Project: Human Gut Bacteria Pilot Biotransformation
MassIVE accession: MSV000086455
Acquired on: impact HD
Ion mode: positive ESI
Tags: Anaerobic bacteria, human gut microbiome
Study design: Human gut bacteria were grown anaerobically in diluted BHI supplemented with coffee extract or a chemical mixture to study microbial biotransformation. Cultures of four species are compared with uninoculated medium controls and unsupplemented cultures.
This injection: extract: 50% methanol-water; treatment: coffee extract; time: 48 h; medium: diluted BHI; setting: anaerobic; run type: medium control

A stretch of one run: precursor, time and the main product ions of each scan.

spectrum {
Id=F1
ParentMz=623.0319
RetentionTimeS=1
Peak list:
[289.9239,57]
[331.9380,80]
[351.9463,77]
[353.9424,38]
[373.9530,37]
[393.9602,165]
[413.9661,102]
[415.9615,121]
[455.9805,164]
[457.9761,41]
[475.9866,182]
[477.9824,336]
[478.9850,37]
[540.0027,826]
[541.0075,89]
[558.0140,264]
[559.0186,40]
[623.0314,1000]
}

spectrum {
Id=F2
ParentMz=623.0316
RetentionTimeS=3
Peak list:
[289.9249,44]
[331.9382,79]
[351.9471,57]
[353.9401,37]
[393.9597,171]
[413.9678,110]
[415.9637,100]
[455.9806,147]
[457.9747,42]
[475.9863,178]
[477.9838,324]
[540.0031,792]
[541.0067,105]
[558.0144,277]
[623.0319,1000]
}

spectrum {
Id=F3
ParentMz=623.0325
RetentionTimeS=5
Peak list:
[289.9259,39]
[331.9393,88]
[351.9464,45]
[353.9408,36]
[393.9593,159]
[413.9669,93]
[415.9631,114]
[455.9810,134]
[457.9771,43]
[475.9870,169]
[477.9831,298]
[540.0026,791]
[541.0060,97]
[558.0146,289]
[623.0321,1000]
}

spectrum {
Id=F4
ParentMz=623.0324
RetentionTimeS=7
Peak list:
[289.9250,41]
[331.9389,63]
[351.9466,51]
[393.9600,136]
[413.9669,86]
[415.9632,106]
[455.9816,133]
[457.9787,38]
[475.9877,169]
[477.9834,293]
[478.9843,41]
[540.0037,759]
[541.0054,85]
[558.0139,268]
[623.0320,1000]
}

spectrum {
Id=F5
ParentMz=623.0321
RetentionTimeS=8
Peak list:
[289.9252,50]
[331.9381,67]
[351.9471,52]
[353.9420,36]
[393.9602,138]
[413.9675,110]
[415.9634,103]
[455.9801,144]
[457.9755,35]
[475.9877,150]
[477.9834,300]
[540.0034,772]
[541.0056,79]
[558.0135,272]
[623.0318,1000]
}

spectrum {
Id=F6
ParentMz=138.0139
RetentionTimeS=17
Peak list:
[66.9935,41]
[77.9765,61]
[78.9865,99]
[79.9924,39]
[91.9979,318]
[93.0043,69]
[94.0152,590]
[95.0143,55]
[95.9939,65]
[107.0240,202]
[110.0131,244]
[111.0110,44]
[122.0142,59]
[123.0230,39]
[125.0055,102]
[138.0136,1000]
}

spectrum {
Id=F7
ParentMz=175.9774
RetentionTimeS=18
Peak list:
[70.0065,368]
[71.0102,33]
[72.0229,20]
[80.9784,21]
[95.9939,1000]
[96.9978,91]
[100.9541,378]
[116.0247,30]
[130.0560,149]
[158.0564,47]
}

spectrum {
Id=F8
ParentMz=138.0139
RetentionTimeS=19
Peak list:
[64.9769,32]
[77.9787,113]
[78.9856,76]
[84.0265,31]
[91.0013,31]
[91.9704,48]
[91.9979,420]
[93.0070,181]
[94.0138,389]
[95.0168,58]
[95.9916,113]
[101.9484,41]
[107.0230,31]
[107.9980,78]
[109.0026,87]
[110.0127,225]
[118.9898,218]
[119.9973,38]
[122.0149,96]
[125.0066,61]
[126.0136,40]
[135.9962,61]
[136.0238,107]
[138.0147,1000]
}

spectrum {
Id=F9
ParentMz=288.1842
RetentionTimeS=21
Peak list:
[70.0068,454]
[84.0265,39]
[86.0426,206]
[88.0226,25]
[98.0101,117]
[107.9969,33]
[110.0186,33]
[112.0410,302]
[115.0408,61]
[116.0251,187]
[126.0125,31]
[129.0598,40]
[130.0552,149]
[140.0424,38]
[154.0466,48]
[155.0486,25]
[156.0767,36]
[157.0724,64]
[158.0560,182]
[166.0878,102]
[175.0856,1000]
[176.0884,69]
[181.0644,43]
[183.1176,43]
[208.1156,68]
[209.0635,46]
[212.1003,148]
[225.1456,87]
[227.0773,29]
[228.1433,96]
[229.1297,200]
[230.1337,31]
[254.1283,77]
[271.1551,315]
[272.1577,49]
[288.1854,453]
}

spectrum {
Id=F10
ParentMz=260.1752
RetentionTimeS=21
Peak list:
[72.0229,43]
[83.9900,116]
[84.0267,719]
[85.0300,46]
[86.0431,1000]
[87.0463,24]
[91.0027,29]
[110.0239,28]
[119.0044,80]
[123.0005,133]
[129.0599,140]
[130.0079,312]
[130.0439,118]
[132.0601,816]
[136.0349,333]
[137.0373,21]
[141.0264,34]
[147.0052,59]
[147.0377,72]
[147.0747,56]
[148.0221,32]
[165.0196,164]
[182.0479,83]
[197.0620,98]
[243.1457,32]
}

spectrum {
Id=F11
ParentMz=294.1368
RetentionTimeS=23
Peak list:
[72.0231,100]
[84.0270,420]
[86.0432,142]
[86.9788,93]
[87.9866,108]
[96.9783,45]
[98.0462,62]
[107.0014,93]
[111.9926,72]
[120.0370,101]
[126.9968,63]
[128.0640,127]
[129.0600,70]
[132.0609,80]
[136.0344,139]
[143.0180,104]
[144.0625,57]
[146.0206,41]
[156.0289,47]
[161.0323,247]
[164.0703,52]
[168.0672,48]
[170.0825,56]
[202.0927,48]
[210.0844,54]
[212.1003,346]
[213.1033,42]
[217.1280,92]
[230.1137,1000]
[231.1177,128]
[247.1215,39]
[258.1114,390]
[259.1151,51]
[275.1187,107]
[276.1241,217]
[277.1298,61]
}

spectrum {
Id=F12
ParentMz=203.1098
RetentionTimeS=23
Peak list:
[69.0101,81]
[70.0060,41]
[84.0272,51]
[86.0432,1000]
[87.0463,86]
[91.9980,33]
[93.0065,37]
[106.0170,32]
[107.0256,323]
[107.9981,62]
[108.0295,30]
[120.0351,66]
[123.0107,87]
[124.0319,46]
[125.0363,37]
[126.0121,218]
[129.0586,36]
[130.0227,137]
[131.0282,32]
[132.0385,112]
[133.0464,45]
[134.0185,43]
[143.0345,41]
[144.0447,114]
[157.0402,61]
[158.0598,168]
[159.0291,30]
[159.0688,43]
[160.0431,39]
[162.0517,32]
[170.0225,42]
[176.0742,30]
[185.0392,30]
[186.0583,93]
[187.0673,49]
[201.0720,223]
}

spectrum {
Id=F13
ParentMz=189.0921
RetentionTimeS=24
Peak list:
[69.0097,31]
[70.0061,29]
[72.0224,30]
[84.0275,104]
[86.0432,1000]
[87.0479,51]
[91.0007,25]
[105.0212,39]
[106.0178,21]
[107.0253,41]
[110.0136,177]
[111.0174,25]
[117.0134,27]
[120.0365,62]
[130.0231,41]
[131.0305,48]
[132.0390,207]
[133.0438,22]
[134.0183,81]
[144.0411,293]
[145.0489,135]
[146.0579,35]
[147.0280,32]
[148.0378,32]
[154.0251,23]
[158.0594,82]
[159.0627,29]
[160.0392,32]
[160.0762,602]
[161.0787,61]
[170.0609,20]
[173.0495,49]
[174.0555,23]
}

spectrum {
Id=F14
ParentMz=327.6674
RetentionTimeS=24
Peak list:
[70.0070,38]
[84.0270,492]
[85.0300,25]
[86.0431,97]
[110.0245,1000]
[111.0275,63]
[112.0402,36]
[127.0439,37]
[129.0598,198]
[136.0338,35]
[138.0257,27]
[143.0780,34]
[155.0452,45]
[156.0403,76]
[159.0399,21]
[166.0263,44]
[169.0267,22]
[175.0854,34]
[181.0760,43]
[187.0396,54]
[209.0753,97]
[213.0963,39]
[223.0808,22]
[223.1301,25]
[227.0883,473]
[228.0915,51]
[240.1115,30]
[241.0942,46]
[251.1285,33]
[298.1231,77]
[308.1550,33]
[310.1365,21]
[319.1527,22]
}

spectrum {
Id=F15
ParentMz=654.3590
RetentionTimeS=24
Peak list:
[84.0270,62]
[110.0243,176]
[129.0596,57]
[147.0371,23]
[155.0446,28]
[156.0390,33]
[187.0771,31]
[209.0753,65]
[221.1124,21]
[227.0884,641]
[228.0924,70]
[240.1101,39]
[244.1056,22]
[251.1281,39]
[254.1367,35]
[258.1239,26]
[308.1537,44]
[315.1514,34]
[340.1855,33]
[357.1631,39]
[397.2111,114]
[398.2141,25]
[400.2461,127]
[401.2480,27]
[428.2436,75]
[437.2053,27]
[526.2603,52]
[527.2607,23]
[537.3135,115]
[538.3162,34]
[547.2995,22]
[565.3087,147]
[566.3106,43]
[583.3190,41]
[636.3459,45]
[654.3597,1000]
}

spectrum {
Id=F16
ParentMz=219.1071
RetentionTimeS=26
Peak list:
[59.9824,58]
[70.0080,40]
[72.0229,264]
[73.0267,29]
[83.0055,29]
[83.9906,41]
[84.0269,155]
[86.0430,1000]
[87.0474,70]
[91.0021,25]
[107.0247,30]
[110.0240,307]
[111.0262,29]
[120.0366,46]
[128.0639,34]
[129.0609,45]
[130.0226,120]
[132.0032,77]
[132.0376,51]
[132.0603,440]
[136.0215,62]
[146.0561,38]
[148.0246,127]
[153.0260,32]
[157.0389,45]
[158.0225,58]
[160.0255,137]
[161.0321,27]
[172.0637,24]
[173.0944,102]
[174.0572,45]
[175.0556,35]
[176.0716,34]
[202.0799,50]
[203.0612,31]
[217.0765,28]
}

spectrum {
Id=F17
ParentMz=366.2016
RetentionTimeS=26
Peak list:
[84.0274,23]
[86.0432,77]
[95.0096,29]
[110.0245,1000]
[111.0273,59]
[116.0251,47]
[122.0276,23]
[129.0598,51]
[138.0258,73]
[156.0399,121]
[166.0262,599]
[167.0294,56]
[178.1010,206]
[179.1045,26]
[190.1031,69]
[223.1292,206]
[224.1321,29]
[229.1299,26]
[234.0993,306]
[235.0955,281]
[236.0972,36]
[251.1279,295]
[252.1310,42]
[253.1072,116]
}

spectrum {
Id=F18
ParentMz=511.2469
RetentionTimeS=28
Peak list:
[70.0067,154]
[86.0064,26]
[86.0432,26]
[110.0249,30]
[120.0358,43]
[127.0437,1000]
[128.0469,76]
[129.0598,42]
[136.0207,28]
[143.0416,31]
[155.0443,757]
[156.0464,66]
[166.0510,51]
[167.0471,27]
[171.0426,76]
[173.0580,76]
[173.0952,94]
[187.0763,489]
[188.0798,52]
[201.0942,39]
[211.0793,28]
[228.0726,33]
[244.1060,136]
[250.0961,69]
[268.1082,162]
[269.1128,28]
[297.1369,38]
[325.1350,160]
[326.1382,29]
[357.1645,345]
[358.1677,70]
[422.1924,35]
[454.2228,234]
[455.2263,62]
[493.2392,32]
[511.2479,310]
}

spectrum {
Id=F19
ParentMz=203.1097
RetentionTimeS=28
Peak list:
[84.0266,34]
[86.0428,1000]
[87.0460,48]
[103.0049,22]
[107.0249,59]
[107.9972,26]
[123.0089,20]
[126.0118,44]
[132.0595,367]
[134.0183,37]
[144.0414,24]
[148.0347,25]
[158.0590,39]
[160.0282,87]
[178.0545,33]
[186.0581,31]
}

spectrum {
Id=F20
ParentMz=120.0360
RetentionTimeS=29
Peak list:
[64.9772,22]
[76.9828,121]
[77.9881,21]
[80.9780,58]
[91.0023,486]
[92.0063,59]
[93.0156,36]
[94.9978,81]
[101.9970,100]
[103.0052,1000]
[104.0094,159]
[104.9965,286]
[105.9996,26]
[107.0249,63]
[117.0115,27]
[118.0199,99]
[120.0361,164]
}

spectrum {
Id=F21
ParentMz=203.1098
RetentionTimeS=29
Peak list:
[70.0070,24]
[84.0260,56]
[86.0428,1000]
[87.0463,32]
[107.0247,115]
[107.9984,33]
[109.0029,40]
[110.0243,65]
[124.0303,87]
[125.0293,30]
[126.0111,125]
[126.0545,23]
[131.0334,36]
[132.0393,64]
[132.0597,312]
[133.0416,27]
[133.0621,37]
[134.0173,47]
[144.0421,44]
[146.0233,29]
[146.0570,28]
[148.0365,45]
[156.0434,40]
[157.0947,24]
[158.0240,28]
[158.0584,53]
[159.0605,39]
[160.0300,63]
[161.0381,37]
[162.0570,37]
[174.0584,31]
[176.0736,45]
[186.0470,24]
[187.0312,36]
[187.0652,35]
[201.0704,41]
}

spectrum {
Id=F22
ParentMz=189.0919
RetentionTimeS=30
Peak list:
[70.0062,78]
[84.0273,30]
[86.0431,1000]
[87.0470,82]
[103.0049,55]
[107.0270,27]
[110.0153,29]
[120.0360,110]
[131.0277,29]
[132.0604,184]
[134.0193,46]
[134.0538,43]
[143.0785,28]
[144.0417,50]
[145.0474,25]
[147.0309,24]
[160.0746,73]
[162.0548,49]
}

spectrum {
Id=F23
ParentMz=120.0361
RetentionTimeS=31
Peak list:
[76.9829,156]
[80.9790,54]
[91.0023,481]
[91.9976,56]
[93.0056,25]
[93.0172,22]
[94.9990,76]
[101.9964,55]
[103.0054,1000]
[104.0085,149]
[104.9963,233]
[107.0246,86]
[118.0208,78]
[120.0363,156]
}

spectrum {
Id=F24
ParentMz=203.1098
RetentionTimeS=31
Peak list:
[70.0062,70]
[84.0272,106]
[86.0433,1000]
[87.0468,63]
[91.0031,41]
[98.0460,76]
[102.0049,35]
[107.0002,51]
[107.0254,68]
[109.0063,35]
[110.0239,80]
[116.0264,56]
[120.0358,98]
[124.0321,97]
[126.0127,125]
[130.0235,27]
[132.0151,23]
[132.0373,64]
[132.0603,354]
[133.0095,36]
[133.0647,33]
[134.0181,59]
[144.0421,72]
[146.0206,37]
[147.0283,28]
[148.0362,91]
[158.0233,28]
[158.0576,91]
[158.0808,198]
[159.0319,36]
[160.0418,58]
[162.0578,27]
[176.0749,44]
[185.0404,27]
[186.0571,24]
[201.0731,46]
}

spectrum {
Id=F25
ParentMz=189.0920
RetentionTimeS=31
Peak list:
[70.0073,69]
[84.0275,46]
[86.0431,1000]
[87.0480,41]
[103.0059,80]
[107.0239,23]
[110.0236,34]
[112.0406,22]
[120.0366,157]
[121.0414,21]
[132.0395,35]
[132.0601,210]
[133.0440,21]
[133.0617,27]
[134.0190,28]
[134.0558,26]
[143.0795,37]
[144.0429,33]
[145.0413,27]
[148.0382,33]
[158.0590,31]
[160.0749,35]
[162.0564,39]
[162.0907,25]
}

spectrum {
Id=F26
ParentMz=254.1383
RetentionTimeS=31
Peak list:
[70.0069,38]
[98.0103,94]
[110.0244,32]
[122.0528,26]
[125.0275,203]
[154.0360,23]
[167.0832,263]
[168.0867,24]
[169.0992,22]
[194.0984,49]
[195.0828,1000]
[196.0859,102]
[197.0980,34]
[254.1394,97]
}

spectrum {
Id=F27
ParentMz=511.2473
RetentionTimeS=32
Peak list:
[70.0066,155]
[86.0061,28]
[86.0426,51]
[110.0241,46]
[120.0371,37]
[127.0438,1000]
[128.0466,83]
[129.0597,96]
[136.0248,36]
[143.0788,29]
[155.0446,842]
[156.0465,96]
[167.0477,35]
[171.0420,92]
[173.0589,30]
[173.0950,58]
[185.1329,51]
[187.0764,484]
[188.0796,59]
[189.0921,29]
[201.0942,38]
[203.0744,33]
[212.0764,28]
[213.1320,36]
[228.0730,40]
[244.1054,162]
[250.0961,67]
[268.1086,155]
[297.1377,32]
[325.1362,149]
[357.1646,400]
[358.1678,65]
[454.2241,270]
[455.2242,63]
[493.2364,42]
[511.2476,329]
}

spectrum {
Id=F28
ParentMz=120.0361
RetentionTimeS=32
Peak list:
[64.9788,34]
[76.9828,72]
[80.9797,36]
[91.0023,526]
[92.0045,80]
[94.9973,44]
[96.0029,24]
[101.9979,94]
[103.0058,1000]
[104.0094,92]
[104.9963,207]
[105.9987,25]
[106.0147,26]
[107.0250,57]
[110.0112,22]
[118.0192,115]
[120.0360,131]
}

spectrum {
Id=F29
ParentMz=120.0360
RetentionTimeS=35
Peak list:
[64.9795,43]
[68.9384,40]
[76.9821,165]
[80.9798,68]
[91.0029,572]
[92.0006,59]
[94.9983,53]
[101.9987,45]
[103.0058,1000]
[104.0081,158]
[104.9970,357]
[105.9993,58]
[106.0159,46]
[107.0259,136]
[118.0194,195]
[120.0350,231]
}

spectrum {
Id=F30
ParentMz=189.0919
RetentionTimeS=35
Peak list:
[67.9885,64]
[70.0062,84]
[72.0227,54]
[80.9891,47]
[84.0266,124]
[86.0055,99]
[86.0424,1000]
[87.0439,41]
[93.0194,53]
[98.0108,57]
[100.0246,38]
[103.0048,111]
[107.9970,55]
[110.0118,38]
[110.0256,77]
[115.0134,38]
[117.0122,43]
[117.0271,46]
[118.0212,57]
[120.0358,243]
[130.0238,37]
[132.0416,108]
[132.0589,177]
[134.0213,51]
[143.0310,41]
[144.0397,121]
[145.0366,60]
[146.0211,97]
[147.0527,40]
[148.0381,52]
[160.0760,102]
[162.0542,81]
[170.0241,46]
[173.0357,43]
[185.0358,38]
[187.0563,111]
}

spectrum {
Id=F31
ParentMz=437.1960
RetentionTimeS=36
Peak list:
[70.0068,169]
[84.0274,38]
[86.0427,25]
[110.0245,46]
[129.0596,92]
[136.0347,764]
[137.0382,76]
[156.0396,49]
[201.0573,25]
[203.0736,1000]
[204.0765,101]
[207.0843,218]
[208.0856,26]
[235.0889,42]
[244.1060,25]
[244.1415,60]
[253.1074,29]
}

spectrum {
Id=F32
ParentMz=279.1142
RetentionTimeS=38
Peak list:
[70.0067,56]
[84.0267,28]
[86.0428,21]
[91.0025,182]
[110.0242,28]
[116.0251,245]
[119.0043,196]
[120.0360,66]
[129.0596,22]
[136.0348,1000]
[137.0381,86]
[175.0537,21]
[200.0416,33]
}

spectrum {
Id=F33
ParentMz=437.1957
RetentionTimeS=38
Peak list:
[70.0067,183]
[84.0264,50]
[86.0423,30]
[102.0057,22]
[110.0244,76]
[116.0248,34]
[120.0361,45]
[127.0444,29]
[129.0599,109]
[130.0083,24]
[136.0347,751]
[137.0380,65]
[147.0380,30]
[147.0734,21]
[155.0444,30]
[156.0400,54]
[166.0518,29]
[175.0855,25]
[201.0575,20]
[203.0736,1000]
[204.0771,92]
[207.0847,220]
[208.0861,29]
[223.0824,20]
[229.1284,21]
[235.0882,40]
[244.1058,30]
[244.1415,38]
}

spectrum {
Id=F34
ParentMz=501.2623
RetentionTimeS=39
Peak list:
[70.0068,102]
[86.0431,196]
[87.0026,36]
[116.0253,41]
[127.0437,46]
[129.0601,65]
[136.0353,39]
[155.0443,51]
[157.0970,703]
[158.1003,74]
[167.0468,46]
[184.0757,59]
[185.0614,33]
[185.0968,353]
[186.0988,40]
[195.0466,56]
[203.0736,1000]
[204.0771,110]
[212.0758,76]
[213.0602,45]
[228.1091,62]
[241.0584,255]
[242.0607,32]
[242.1624,42]
[256.1087,38]
[279.1152,55]
[282.0900,45]
[282.1251,43]
[283.0734,379]
[284.0767,55]
[299.1179,81]
[299.1542,136]
[300.1020,176]
[301.1053,32]
[317.1301,206]
[441.1919,74]
}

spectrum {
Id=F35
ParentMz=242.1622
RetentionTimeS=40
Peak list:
[70.0070,36]
[84.0268,363]
[84.9857,161]
[85.0308,23]
[86.0428,239]
[94.9986,35]
[96.0300,40]
[107.9971,170]
[110.0239,36]
[112.0291,254]
[112.9886,191]
[113.0323,22]
[113.0613,662]
[113.9963,93]
[114.0455,22]
[114.0642,44]
[120.0359,135]
[122.0159,39]
[123.0005,187]
[124.0315,30]
[125.0272,27]
[129.0599,56]
[141.0623,1000]
[142.0655,70]
[152.1056,438]
[153.1088,46]
[169.0627,86]
[170.0706,172]
[180.1059,78]
[181.0655,59]
[197.1348,472]
[198.1385,42]
[225.1339,887]
[226.1370,100]
[242.1627,112]
}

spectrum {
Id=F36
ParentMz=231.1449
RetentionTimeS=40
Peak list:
[69.0110,70]
[70.0066,483]
[71.0105,37]
[72.0228,244]
[84.0264,79]
[86.0431,1000]
[87.0470,36]
[110.0246,36]
[116.0245,81]
[120.0365,28]
[129.0618,26]
[132.0602,36]
[154.0288,22]
[172.0403,49]
[200.0407,251]
[201.0442,38]
[214.0583,31]
[215.0664,803]
[216.0701,126]
[229.1290,23]
}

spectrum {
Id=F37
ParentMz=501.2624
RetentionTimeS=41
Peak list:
[70.0066,81]
[86.0431,182]
[87.0025,38]
[116.0259,39]
[127.0433,56]
[129.0595,67]
[136.0350,31]
[155.0444,61]
[157.0968,624]
[158.0999,61]
[167.0468,40]
[184.0753,52]
[185.0603,40]
[185.0963,285]
[186.0967,34]
[187.0763,44]
[195.0461,49]
[203.0735,1000]
[204.0768,99]
[211.0817,28]
[212.0749,75]
[213.0598,40]
[228.1078,64]
[241.0580,226]
[242.0613,31]
[256.1065,30]
[279.1148,44]
[282.1254,39]
[283.0733,351]
[284.0757,64]
[299.1175,72]
[299.1531,129]
[300.1016,155]
[317.1292,168]
[441.1903,53]
[501.2594,33]
}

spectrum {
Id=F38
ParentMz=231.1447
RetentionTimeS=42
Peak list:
[69.0114,35]
[70.0067,218]
[72.0231,205]
[84.0274,30]
[86.0432,512]
[87.0467,27]
[110.0239,22]
[116.0253,63]
[120.0360,21]
[132.0603,28]
[154.0273,32]
[172.0412,74]
[200.0411,348]
[201.0437,50]
[214.0587,50]
[215.0668,1000]
[216.0701,161]
}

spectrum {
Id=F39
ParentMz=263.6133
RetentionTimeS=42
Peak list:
[83.9904,267]
[86.0431,92]
[92.9934,24]
[102.0058,38]
[110.0243,1000]
[111.0274,59]
[138.0254,33]
[141.0261,39]
[143.0784,107]
[156.0401,48]
[166.0260,70]
[181.0762,49]
[209.0754,87]
[223.1293,27]
[227.0880,402]
[228.0909,42]
[234.0989,33]
[245.1160,30]
[251.1275,41]
}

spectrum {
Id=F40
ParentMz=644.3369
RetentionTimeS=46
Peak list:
[86.0068,18]
[86.0430,7]
[112.0402,11]
[143.0420,11]
[143.0786,27]
[158.0564,20]
[171.0421,42]
[171.0795,10]
[175.0853,93]
[176.0878,8]
[187.0398,9]
[187.0763,9]
[244.1059,13]
[269.1036,14]
[272.1027,14]
[287.1151,16]
[300.1011,56]
[301.1033,9]
[317.1289,21]
[326.1286,9]
[344.1426,25]
[357.1638,10]
[414.1898,25]
[415.1918,8]
[432.2004,10]
[439.1851,10]
[440.1707,10]
[456.2132,7]
[457.1975,213]
[458.2010,51]
[459.2021,9]
[474.2252,47]
[475.2283,12]
[626.3287,12]
[627.3090,13]
[644.3372,1000]
}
